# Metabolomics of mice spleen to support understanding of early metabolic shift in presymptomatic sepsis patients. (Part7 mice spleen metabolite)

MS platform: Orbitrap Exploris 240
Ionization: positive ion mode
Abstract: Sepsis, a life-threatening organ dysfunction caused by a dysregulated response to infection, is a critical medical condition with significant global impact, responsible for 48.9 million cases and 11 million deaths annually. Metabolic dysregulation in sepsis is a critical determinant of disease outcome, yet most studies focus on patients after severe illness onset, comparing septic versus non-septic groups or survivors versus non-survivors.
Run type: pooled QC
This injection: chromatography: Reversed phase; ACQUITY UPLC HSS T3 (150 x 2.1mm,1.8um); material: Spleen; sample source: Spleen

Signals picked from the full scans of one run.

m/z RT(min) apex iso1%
760.737 6.39 4.9e5 74
253.164 6.39 4.2e5 -
537.590 6.39 3.7e5 -
685.378 6.39 3.2e5 -
595.814 6.39 3.0e5 94
439.267 6.40 1.3e6 -
801.423 6.40 7.6e5 107
332.218 6.40 7.3e5 -
471.301 6.40 6.7e5 -
601.569 6.40 6.2e5 -
530.316 6.40 5.6e5 -
811.449 6.40 5.5e5 52
601.319 6.40 5.3e5 73
354.200 6.40 4.3e5 -
734.118 6.40 4.3e5 110
346.234 6.40 2.9e5 -
163.075 6.41 2.8e6 -
202.084 6.41 1.7e6 -
576.913 6.41 1.5e6 -
261.127 6.41 1.3e6 -
960.515 6.41 1.3e6 173
577.113 6.41 1.2e6 -
413.761 6.41 1.1e6 -
121.065 6.41 1.1e6 -
576.712 6.41 1.0e6 -
583.351 6.41 9.1e5 97
726.384 6.41 8.5e5 64
131.049 6.41 7.9e5 -
726.134 6.41 7.8e5 91
756.417 6.41 7.7e5 -
734.368 6.41 6.9e5 -
581.790 6.41 6.1e5 76
458.309 6.41 5.3e5 -
590.310 6.41 4.0e5 -
80.100 6.41 3.5e5 -
692.361 6.43 1.9e6 38
149.074 6.43 1.9e6 -
306.145 6.43 1.8e6 -
301.119 6.43 1.7e6 -
279.137 6.43 1.0e6 -
402.233 6.43 8.5e5 -
264.145 6.43 7.5e5 -
326.208 6.43 5.2e5 -
371.229 6.44 1.6e6 16
390.740 6.44 1.4e6 38
412.259 6.44 1.2e6 66
594.022 6.44 8.8e5 95
393.211 6.44 6.3e5 -
366.202 6.44 5.6e5 -
347.171 6.44 5.2e5 -
302.150 6.45 2.8e6 -
530.273 6.45 2.7e6 88
794.906 6.45 2.2e6 52
876.955 6.45 2.0e6 74
877.205 6.45 1.8e6 -
742.898 6.45 1.5e6 -
85.440 6.45 1.3e6 -
317.147 6.45 1.3e6 -
672.010 6.45 1.2e6 93
514.732 6.45 1.0e6 -
876.704 6.45 1.0e6 -
718.338 6.45 8.3e5 -
742.396 6.45 8.2e5 31
512.584 6.45 7.9e5 48
701.766 6.45 7.1e5 -
529.939 6.45 5.6e5 -
85.382 6.45 5.2e5 -
555.362 6.45 4.8e5 -
702.167 6.45 4.7e5 -
653.318 6.45 4.5e5 -
805.898 6.45 4.2e5 -
383.229 6.45 3.5e5 -
525.283 6.45 3.4e5 -
647.115 6.45 2.9e5 -
234.133 6.46 2.5e6 -
724.393 6.46 2.1e6 -
202.078 6.46 2.0e6 15
724.142 6.46 1.5e6 102
742.648 6.46 1.1e6 71
334.140 6.46 9.4e5 -
763.398 6.46 9.0e5 -
724.895 6.46 8.7e5 -
491.240 6.46 8.4e5 79
579.917 6.46 8.2e5 -
705.389 6.46 6.4e5 105
579.716 6.46 6.3e5 -
85.327 6.46 5.8e5 -
203.086 6.46 5.7e5 -
642.999 6.46 5.5e5 -
600.359 6.46 4.1e5 -
596.834 6.47 2.2e6 -
596.584 6.47 1.7e6 89
644.341 6.47 1.3e6 72
652.854 6.47 1.3e6 76
316.223 6.47 1.2e6 -
421.256 6.47 1.1e6 -
583.584 6.47 8.7e5 65
467.562 6.47 8.2e5 -
597.336 6.47 7.2e5 -
556.278 6.47 6.1e5 -
650.811 6.47 5.6e5 -
813.082 6.47 5.4e5 -
600.823 6.47 5.0e5 -
583.377 6.47 4.8e5 84
802.772 6.47 4.3e5 -
579.516 6.47 3.9e5 -
609.337 6.47 3.7e5 -
205.083 6.47 3.5e5 -
655.332 6.47 2.7e5 -
314.090 6.48 2.2e6 14
567.290 6.48 1.7e6 106
818.789 6.48 1.4e6 154
513.275 6.48 7.0e5 -
583.835 6.48 6.5e5 -
170.060 6.48 5.3e5 -
267.168 6.48 4.6e5 -
612.320 6.48 4.5e5 93
726.627 6.48 4.1e5 -
429.234 6.48 3.6e5 -
777.776 6.48 2.9e5 166
249.127 6.48 2.8e5 -
573.817 6.49 2.6e6 64
609.307 6.49 1.8e6 -
159.092 6.49 1.5e6 -
356.161 6.49 1.2e6 -
185.128 6.49 1.0e6 -
595.663 6.49 8.8e5 110
768.903 6.49 6.5e5 48
732.367 6.49 6.5e5 63
769.154 6.49 6.4e5 -
117.070 6.49 6.4e5 -
688.844 6.49 5.9e5 -
581.786 6.49 5.9e5 -
848.810 6.49 5.8e5 -
671.735 6.49 5.1e5 -
683.376 6.49 4.4e5 -
504.795 6.49 3.8e5 60
553.776 6.49 3.5e5 -
615.324 6.49 3.0e5 -
440.251 6.49 2.9e5 -
458.309 6.50 2.4e6 -
569.377 6.50 1.4e6 -
538.269 6.50 1.3e6 -
748.134 6.50 1.2e6 61
747.883 6.50 9.8e5 141
559.672 6.50 7.0e5 96
316.128 6.50 6.3e5 -
597.882 6.50 5.7e5 -
421.212 6.50 5.6e5 -
104.053 6.50 4.9e5 -
393.693 6.50 4.2e5 -
768.651 6.50 4.0e5 -
430.244 6.50 3.7e5 -
911.165 6.50 2.9e5 -
772.901 6.50 2.9e5 -
528.936 6.51 2.5e6 80
227.175 6.51 2.4e6 16
646.034 6.51 1.9e6 103
373.281 6.51 1.3e6 -
540.282 6.51 1.0e6 -
776.102 6.51 8.3e5 121
657.323 6.51 7.9e5 84
438.551 6.51 7.3e5 81
600.337 6.51 6.6e5 92
792.900 6.51 6.4e5 96
800.114 6.51 5.9e5 73
790.410 6.51 5.8e5 53
632.931 6.51 4.7e5 -
632.728 6.51 4.5e5 -
674.404 6.51 4.2e5 -
472.800 6.51 3.9e5 -
524.812 6.51 3.5e5 -
794.165 6.51 3.4e5 -
906.159 6.51 2.8e5 -
401.287 6.52 2.6e6 -
387.260 6.52 2.4e6 -
533.348 6.52 1.7e6 53
309.144 6.52 1.6e6 -
790.660 6.52 1.3e6 49
166.086 6.52 1.3e6 -
618.098 6.52 1.2e6 -
790.911 6.52 1.2e6 -
320.124 6.52 1.0e6 -
72.081 6.52 1.0e6 -
409.242 6.52 7.1e5 -
446.259 6.52 6.3e5 -
617.847 6.52 6.2e5 32
424.753 6.52 5.5e5 -
288.192 6.52 5.4e5 -
837.427 6.52 4.7e5 -
666.430 6.52 4.2e5 -
527.290 6.52 3.7e5 -
626.812 6.52 3.0e5 -
594.838 6.52 3.0e5 -
771.169 6.54 2.9e6 -
614.077 6.54 2.2e6 -
770.668 6.54 1.8e6 62
613.826 6.54 1.5e6 96
451.219 6.54 1.5e6 27
616.936 6.54 8.4e5 -
